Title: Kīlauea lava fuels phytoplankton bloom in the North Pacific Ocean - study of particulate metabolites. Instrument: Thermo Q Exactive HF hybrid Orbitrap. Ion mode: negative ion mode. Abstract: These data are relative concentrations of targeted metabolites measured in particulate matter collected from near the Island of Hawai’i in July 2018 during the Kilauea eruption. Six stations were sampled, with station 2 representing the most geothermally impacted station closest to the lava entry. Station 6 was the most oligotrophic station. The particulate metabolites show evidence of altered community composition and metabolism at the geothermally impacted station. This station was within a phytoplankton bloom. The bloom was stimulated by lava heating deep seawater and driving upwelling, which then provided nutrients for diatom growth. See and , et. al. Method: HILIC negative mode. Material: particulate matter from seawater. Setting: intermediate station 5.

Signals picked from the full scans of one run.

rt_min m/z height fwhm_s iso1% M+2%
21.53 150.0665 2.2e6 6 - -
21.53 133.0511 2.1e6 5 - -
21.53 175.0620 2.0e6 6 - -
21.53 123.0554 2.0e6 5 - -
21.53 162.0666 1.6e6 7 - -
21.53 157.0512 1.6e6 5 - -
21.53 177.0777 1.3e6 5 - -
21.53 147.0668 1.2e6 5 - -
21.53 138.0664 1.2e6 6 - -
21.53 108.0556 8.7e5 5 - -
21.53 144.0559 8.6e5 3 - -
21.53 171.0671 8.5e5 5 - -
21.53 172.0623 7.7e5 5 - -
21.53 174.0667 7.4e5 5 - -
21.53 176.0573 6.4e5 5 - -
21.53 121.0273 5.8e5 4 - -
21.53 186.0780 5.0e5 6 - -
21.53 160.0621 4.0e5 5 - -
